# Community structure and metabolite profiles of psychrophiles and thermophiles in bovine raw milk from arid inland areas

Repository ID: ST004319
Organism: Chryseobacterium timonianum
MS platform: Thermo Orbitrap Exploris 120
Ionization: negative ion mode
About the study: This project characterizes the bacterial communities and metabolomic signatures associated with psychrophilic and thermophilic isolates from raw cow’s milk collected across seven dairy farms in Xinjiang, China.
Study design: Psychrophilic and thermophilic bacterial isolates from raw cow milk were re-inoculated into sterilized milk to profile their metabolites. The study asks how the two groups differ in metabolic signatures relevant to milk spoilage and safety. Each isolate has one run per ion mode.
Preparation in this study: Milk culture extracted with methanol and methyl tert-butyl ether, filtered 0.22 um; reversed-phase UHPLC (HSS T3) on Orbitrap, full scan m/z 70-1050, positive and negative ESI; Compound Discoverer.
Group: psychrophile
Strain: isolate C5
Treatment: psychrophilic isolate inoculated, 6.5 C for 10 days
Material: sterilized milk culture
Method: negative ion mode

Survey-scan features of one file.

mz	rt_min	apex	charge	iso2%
421.2027	6.22	1.5e5	-	-
450.1361	6.22	1.5e5	-	-
669.0632	6.22	1.2e5	-	-
587.1029	6.22	1.1e5	-	-
122.0251	6.22	5.8e4	-	-
264.1247	6.22	5.5e4	-	-
779.5661	6.22	4.5e4	-	-
287.1091	6.22	4.2e4	-	-
399.2183	6.23	7.4e4	-	-
357.0264	6.23	6.9e4	-	-
209.0674	6.23	5.5e4	-	-
855.5986	6.23	5.0e4	-	-
753.3716	6.23	4.8e4	-	-
489.2545	6.23	4.7e4	-	-
516.1253	6.23	4.3e4	-	-
885.1428	6.23	4.3e4	-	-
411.2185	6.23	1.1e5	-	-
503.1004	6.24	9.8e4	-	-
795.1792	6.24	9.4e4	-	-
214.8598	6.24	5.3e4	-	-
852.6942	6.24	4.8e4	-	-
675.3932	6.24	4.7e4	-	-
744.5551	6.24	3.7e4	-	-
403.3072	6.24	1.0e5	-	-
826.1848	6.24	6.7e4	-	-
100.9613	6.24	5.3e4	-	-
856.6621	6.24	4.7e4	-	-
487.3440	6.24	3.8e4	-	-
510.1025	6.24	3.5e4	-	-
348.2761	6.24	1.1e5	-	-
842.5923	6.24	8.5e4	1	-
304.2288	6.24	7.1e4	-	-
713.1316	6.24	7.1e4	-	-
688.4944	6.24	5.5e4	-	-
976.1743	6.24	5.1e4	-	-
136.8632	6.24	4.6e4	-	-
497.0517	6.24	3.8e4	-	-
421.2504	6.25	1.5e5	1	-
256.0733	6.25	5.5e4	-	-
794.5494	6.25	5.2e4	-	-
